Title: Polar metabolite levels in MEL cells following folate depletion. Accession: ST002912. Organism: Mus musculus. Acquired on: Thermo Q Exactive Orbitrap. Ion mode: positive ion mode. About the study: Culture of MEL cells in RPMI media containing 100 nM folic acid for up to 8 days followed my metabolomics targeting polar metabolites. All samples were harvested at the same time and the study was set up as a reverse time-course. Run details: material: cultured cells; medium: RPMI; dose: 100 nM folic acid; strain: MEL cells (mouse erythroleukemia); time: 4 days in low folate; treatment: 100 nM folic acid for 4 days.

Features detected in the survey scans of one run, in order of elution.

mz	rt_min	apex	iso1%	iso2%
614.483	0.26	5.3e4	-	-
151.012	0.26	4.9e4	-	-
211.180	0.26	4.8e4	-	-
864.799	0.46	5.0e4	-	-
74.098	0.49	5.9e4	-	-
153.051	0.49	5.0e4	-	-
160.181	0.66	5.3e4	-	-
74.098	0.69	5.1e4	-	-
101.071	0.76	6.0e4	-	-
172.153	0.84	5.0e4	-	-
199.049	0.93	5.4e4	-	-
112.087	0.96	9.9e4	-	-
126.066	0.96	5.2e4	-	-
122.071	1.01	8.3e4	-	-
614.483	1.01	5.7e4	-	-
201.160	1.01	5.0e4	-	-
164.067	1.03	5.5e4	-	-
242.175	1.18	4.9e4	-	-
355.368	1.21	4.9e4	-	-
139.018	1.26	5.0e4	-	-
170.118	1.28	5.4e4	-	-
211.169	1.31	6.2e4	-	-
101.071	1.33	5.3e4	-	-
156.102	1.36	4.8e4	-	-
117.139	1.43	5.5e4	-	-
195.088	1.43	5.0e4	-	-
159.157	1.48	6.5e4	-	-
211.180	1.51	7.3e4	-	-
337.273	1.56	1.7e5	-	-
341.305	1.56	9.8e4	-	-
310.310	1.56	5.3e4	-	-
421.335	1.56	5.1e4	-	-
445.367	1.56	7.9e4	-	-
866.588	1.58	6.6e5	-	-
762.528	1.58	6.5e5	-	-
913.578	1.58	4.9e5	-	-
387.289	1.58	4.8e5	24	-
867.515	1.58	4.6e5	-	-
663.453	1.58	3.9e5	-	-
237.196	1.58	3.8e5	-	-
313.273	1.58	3.5e5	17	-
311.258	1.58	3.5e5	18	-
862.556	1.58	3.4e5	-	-
864.571	1.58	3.3e5	-	-
789.550	1.58	3.3e5	-	-
599.502	1.58	3.1e5	-	-
651.533	1.58	3.1e5	-	-
325.274	1.58	1.5e5	-	-
365.305	1.58	1.0e5	-	-
338.276	1.58	9.8e4	-	-
371.326	1.58	9.6e4	-	-
399.346	1.58	9.1e4	-	-
520.355	1.58	8.9e4	-	-
363.289	1.58	2.4e5	10	-
538.519	1.58	1.9e5	24	-
930.605	1.60	6.8e5	-	-
928.590	1.60	6.3e5	63	-
734.497	1.60	6.1e5	-	-
869.371	1.60	5.6e5	-	-
735.499	1.60	4.7e5	-	-
82.731	1.60	4.6e5	-	-
753.561	1.60	4.4e5	-	-
464.373	1.60	4.1e5	-	-
736.490	1.60	3.5e5	-	-
85.170	1.60	3.2e5	-	-
549.487	1.60	2.0e5	-	-
288.112	1.60	1.5e5	-	-
344.207	1.60	1.5e5	-	-
531.403	1.60	1.5e5	-	-
254.211	1.60	1.2e5	-	-
353.304	1.60	1.2e5	-	-
510.488	1.60	1.2e5	-	-
86.951	1.63	6.7e5	-	-
78.279	1.63	6.4e5	-	-
852.554	1.63	6.2e5	-	-
87.287	1.63	5.8e5	-	-
798.562	1.63	5.4e5	-	-
691.509	1.63	4.6e5	-	-
85.842	1.63	4.2e5	-	-
84.731	1.63	4.1e5	-	-
429.372	1.63	3.7e5	-	-
90.066	1.63	3.5e5	-	-
87.062	1.63	3.4e5	-	-
92.732	1.63	3.3e5	-	-
680.479	1.63	3.2e5	-	-
603.535	1.63	3.2e5	-	-
840.643	1.63	3.1e5	-	-
79.838	1.63	2.5e5	-	-
430.375	1.63	2.1e5	-	-
356.278	1.63	1.6e5	-	-
340.211	1.63	1.5e5	-	-
400.397	1.63	1.4e5	-	-
297.242	1.63	1.2e5	-	-
822.597	1.65	6.5e5	-	-
820.582	1.65	6.1e5	-	-
828.552	1.65	6.0e5	-	-
89.618	1.65	5.8e5	-	-
664.527	1.65	5.7e5	-	-
91.743	1.65	5.4e5	-	-
184.073	1.65	5.4e5	-	-
84.061	1.65	4.4e5	-	-
85.846	1.65	4.2e5	-	-
800.577	1.65	4.2e5	63	-
714.506	1.65	4.1e5	-	-
726.505	1.65	3.7e5	-	-
89.840	1.65	3.0e5	-	-
82.843	1.65	2.9e5	-	-
824.578	1.65	2.8e5	-	-
190.144	1.65	2.5e5	-	-
714.541	1.65	2.3e5	-	-
84.059	1.65	2.2e5	-	-
304.299	1.65	1.6e5	-	-
418.361	1.65	1.5e5	-	-
413.266	1.66	4.9e4	-	-
700.526	1.68	5.7e5	45	-
81.504	1.68	5.6e5	-	-
82.951	1.68	4.9e5	-	-
862.628	1.68	4.6e5	-	-
87.509	1.68	4.5e5	-	-
882.598	1.68	4.5e5	-	-
432.387	1.68	4.2e5	6	-
75.389	1.68	3.9e5	-	-
723.513	1.68	3.8e5	-	-
674.509	1.68	3.6e5	-	-
87.174	1.68	3.4e5	-	-
81.281	1.68	3.2e5	-	-
81.617	1.68	2.9e5	-	-
688.490	1.68	2.7e5	-	-
546.400	1.68	2.6e5	-	-
79.836	1.68	2.2e5	-	-
82.727	1.68	2.1e5	-	-
432.368	1.68	1.8e5	-	-
371.101	1.68	1.7e5	9	-
465.376	1.68	1.6e5	-	-
517.388	1.68	1.5e5	-	-
401.341	1.68	1.3e5	-	-
496.420	1.68	5.5e4	31	-
802.593	1.70	6.4e5	-	-
799.602	1.70	5.5e5	-	-
650.474	1.70	4.5e5	-	-
740.556	1.70	4.4e5	-	-
422.383	1.70	4.1e5	-	-
689.558	1.70	3.4e5	-	-
842.660	1.70	3.2e5	-	-
482.404	1.70	2.6e5	-	-
339.344	1.70	2.5e5	-	-
526.430	1.70	2.3e5	-	-
76.950	1.70	2.2e5	-	-
790.571	1.70	1.9e5	-	-
90.177	1.70	1.8e5	-	-
458.287	1.70	1.8e5	-	-
397.378	1.70	1.7e5	-	-
370.295	1.70	1.7e5	-	-
85.953	1.70	1.6e5	-	-
420.368	1.70	1.6e5	-	-
364.342	1.70	1.5e5	-	-
502.373	1.70	1.5e5	18	-
458.347	1.70	1.4e5	-	-
389.112	1.70	1.2e5	-	-
435.387	1.70	3.6e5	-	-
749.614	1.72	6.6e5	-	-
774.560	1.72	5.7e5	-	-
464.431	1.72	5.5e5	-	-
702.541	1.72	4.2e5	-	-
776.640	1.72	4.0e5	-	-
709.547	1.72	3.9e5	-	-
729.590	1.72	3.9e5	-	-
335.010	1.72	3.6e5	-	-
91.743	1.72	3.4e5	-	-
438.378	1.72	2.8e5	-	-
354.336	1.72	2.5e5	-	-
82.843	1.72	2.5e5	-	-
451.355	1.72	2.1e5	-	-
360.180	1.72	1.9e5	-	-
450.415	1.72	1.9e5	13	-
336.326	1.72	1.8e5	13	-
377.325	1.72	1.5e5	-	-
510.436	1.72	1.5e5	-	-
466.410	1.72	1.5e5	-	-
468.389	1.72	1.5e5	-	-
336.311	1.72	1.3e5	-	-
445.331	1.72	1.2e5	-	-
302.232	1.72	1.1e5	-	-
540.373	1.72	1.1e5	-	-
406.295	1.72	1.1e5	-	-
405.357	1.73	5.1e4	-	-
675.542	1.75	6.6e5	-	-
650.438	1.75	6.3e5	-	-
759.602	1.75	6.1e5	-	-
790.621	1.75	6.0e5	-	-
406.352	1.75	5.4e5	26	-
754.571	1.75	5.3e5	-	-
728.556	1.75	5.0e5	-	-
785.649	1.75	4.9e5	-	-
84.731	1.75	4.7e5	-	-
530.288	1.75	4.5e5	-	-
391.073	1.75	4.1e5	-	-
761.514	1.75	3.9e5	-	-
417.357	1.75	3.8e5	-	-
799.669	1.75	3.7e5	-	-
490.375	1.75	3.2e5	-	-
472.339	1.75	2.9e5	-	-
79.952	1.75	2.9e5	-	-
420.332	1.75	2.9e5	-	-
350.326	1.75	2.9e5	-	-
676.456	1.75	2.8e5	-	-
419.373	1.75	2.7e5	-	-
352.320	1.75	2.6e5	14	-
780.586	1.75	2.4e5	-	-
410.347	1.75	2.1e5	-	-
484.384	1.75	2.1e5	-	-
437.373	1.75	2.0e5	-	-
413.229	1.75	1.8e5	-	-
452.357	1.75	1.8e5	-	-
512.415	1.75	1.7e5	-	-
505.411	1.75	1.6e5	-	-
465.344	1.75	1.6e5	-	-
415.245	1.75	1.6e5	-	-
368.315	1.75	1.4e5	-	-
536.503	1.75	1.4e5	-	-
452.394	1.75	1.4e5	-	-
460.399	1.75	1.5e5	23	-
440.357	1.75	1.5e5	-	-
470.368	1.75	6.9e4	-	-
514.394	1.75	5.1e4	-	-
550.386	1.77	5.4e5	-	-
392.254	1.77	4.1e5	-	-
837.544	1.77	3.7e5	-	-
437.312	1.77	3.3e5	35	-
550.350	1.77	3.1e5	-	-
488.359	1.77	3.0e5	-	-
508.303	1.77	2.3e5	-	-
454.373	1.77	2.0e5	-	-
387.192	1.77	1.9e5	-	-
532.304	1.77	1.9e5	-	-
603.534	1.77	1.8e5	-	-
382.316	1.77	1.8e5	-	-
369.351	1.77	1.7e5	-	-
357.355	1.77	1.6e5	-	-
363.289	1.77	1.5e5	-	-
423.387	1.77	1.5e5	-	-
287.148	1.77	1.4e5	-	-
387.289	1.77	1.3e5	-	-
392.345	1.78	4.2e5	7	-
409.280	1.78	2.7e5	14	-
415.211	1.78	2.0e5	15	-
331.002	1.78	1.7e5	-	-
393.306	1.78	9.0e4	-	-
528.410	1.78	6.6e4	-	-
396.294	1.78	6.3e4	-	-
448.399	1.78	5.5e4	-	-
548.298	1.78	5.3e4	-	-
390.242	1.78	4.9e4	-	-
538.423	1.78	4.9e4	-	-
334.331	1.78	4.8e4	-	-
327.007	1.79	6.6e5	5	90
568.339	1.79	6.2e5	-	-
372.065	1.79	4.6e5	-	-
324.216	1.79	3.4e5	-	-
316.320	1.79	3.3e5	13	-
378.357	1.79	3.1e5	8	-
511.395	1.79	2.8e5	-	-
731.605	1.79	2.5e5	-	-
358.295	1.79	2.1e5	-	-
414.321	1.79	2.1e5	-	-
465.434	1.79	2.1e5	-	-
536.371	1.79	2.0e5	-	-
538.387	1.79	1.8e5	-	-
357.167	1.79	1.7e5	-	-
531.291	1.79	1.6e5	-	-
424.363	1.79	1.6e5	-	-
378.322	1.79	1.2e5	-	-
384.310	1.79	1.2e5	-	-
402.224	1.80	1.6e5	18	-
391.230	1.80	6.5e4	-	-
461.272	1.80	5.1e4	-	-
332.206	1.82	6.6e5	7	-
570.355	1.82	6.3e5	-	-
585.270	1.82	6.0e5	-	-
343.187	1.82	6.0e5	9	-
546.355	1.82	4.9e5	29	-
599.319	1.82	4.8e5	-	-
311.185	1.82	4.3e5	-	-
374.062	1.82	3.8e5	6	35
394.352	1.82	3.3e5	-	-
358.200	1.82	3.1e5	-	-
363.310	1.82	3.1e5	-	-
84.732	1.82	2.5e5	-	-
372.238	1.82	2.3e5	-	-
526.313	1.82	2.3e5	-	-
524.299	1.82	2.1e5	-	-
154.044	1.82	1.9e5	-	-
506.360	1.82	1.9e5	-	-
382.295	1.82	1.3e5	-	-
473.342	1.82	1.3e5	-	-
359.164	1.82	1.2e5	-	-
444.331	1.82	1.2e5	-	-
344.243	1.82	1.2e5	-	-
344.219	1.82	6.0e5	7	-
388.245	1.82	2.0e5	-	-
396.331	1.82	8.9e4	-	-
294.206	1.82	7.5e4	-	-
384.295	1.82	5.9e4	-	-
548.334	1.82	5.8e4	-	-
522.320	1.82	5.5e4	-	-
322.237	1.82	5.5e4	-	-
480.272	1.82	5.2e4	-	-
256.181	1.84	2.7e5	-	-
359.204	1.84	2.1e5	-	-
358.368	1.84	1.9e5	-	-
548.371	1.84	1.8e5	-	-
453.368	1.84	1.8e5	-	-
274.257	1.84	1.6e5	-	-
360.310	1.84	1.4e5	-	-
370.222	1.84	1.3e5	-	-
340.248	1.84	1.1e5	-	-
466.410	1.84	1.1e5	-	-
310.222	1.84	1.0e5	-	-
374.254	1.85	5.9e4	-	-
361.273	1.85	5.7e4	-	-
526.292	1.85	5.1e4	-	-
191.164	1.87	5.0e5	-	-
581.308	1.87	4.6e5	-	-
376.305	1.87	3.3e5	-	-
555.292	1.87	2.8e5	-	-
460.269	1.87	2.8e5	-	-
571.358	1.87	2.3e5	-	-
452.277	1.87	2.2e5	-	-
528.272	1.87	2.1e5	-	-
728.556	1.87	2.1e5	-	-
623.317	1.87	2.0e5	-	-
308.206	1.87	2.0e5	-	-
285.225	1.87	1.9e5	-	-
432.251	1.87	1.9e5	-	-
413.323	1.87	1.8e5	-	-
432.237	1.87	1.8e5	-	-
586.273	1.87	1.7e5	-	-
506.288	1.87	1.7e5	-	-
296.258	1.87	1.7e5	-	-
332.243	1.87	1.2e5	-	-
430.280	1.87	1.2e5	-	-
299.232	1.87	1.2e5	-	-
371.047	1.87	1.1e5	-	-
370.331	1.87	1.1e5	-	-
267.195	1.87	1.1e5	-	-
374.290	1.87	1.1e5	-	-
510.356	1.87	4.9e5	35	-
404.221	1.87	5.3e4	-	-
478.292	1.87	4.9e4	-	-
438.297	1.89	6.6e5	21	-
583.324	1.89	6.3e5	-	-
480.345	1.89	5.6e5	30	-
498.282	1.89	5.6e5	23	-
183.078	1.89	5.4e5	-	-
356.352	1.89	5.4e5	-	-
601.334	1.89	4.8e5	-	-
466.329	1.89	4.7e5	22	-
192.138	1.89	4.5e5	-	-
352.305	1.89	4.4e5	-	-
508.340	1.89	4.0e5	40	-
842.661	1.89	3.3e5	-	-
428.275	1.89	3.0e5	-	-
316.211	1.89	2.9e5	-	-
621.301	1.89	2.6e5	-	-
502.292	1.89	2.6e5	-	-
330.264	1.89	2.5e5	10	-
464.313	1.89	2.4e5	-	-
288.253	1.89	2.3e5	-	-
290.142	1.89	2.1e5	-	-
353.305	1.89	2.1e5	-	-
494.360	1.89	2.0e5	17	-
163.075	1.89	2.0e5	-	-
313.143	1.89	1.7e5	-	-
309.227	1.89	1.7e5	-	-
335.279	1.89	1.6e5	-	-
344.316	1.89	1.6e5	-	-
320.170	1.89	1.5e5	-	-
300.165	1.89	1.5e5	-	-
284.185	1.89	1.5e5	-	-
358.222	1.89	1.3e5	-	-
314.268	1.89	1.2e5	-	-
326.252	1.89	2.0e5	-	-
280.212	1.89	1.6e5	-	-
354.285	1.89	5.0e4	-	-
379.248	1.89	5.0e4	-	-
284.222	1.91	5.1e5	-	-
330.336	1.91	4.5e5	-	-
329.279	1.91	4.0e5	-	-
484.366	1.91	2.6e5	-	-
272.222	1.91	2.5e5	-	-
455.296	1.91	2.4e5	-	-
542.324	1.91	1.8e5	-	-
272.185	1.91	1.7e5	-	-
332.279	1.91	1.6e5	-	-
302.232	1.91	1.6e5	-	-
348.201	1.91	1.5e5	-	-
328.248	1.91	1.5e5	-	-
756.587	1.91	1.5e5	-	-
307.247	1.91	1.4e5	-	-
362.326	1.91	1.3e5	-	-
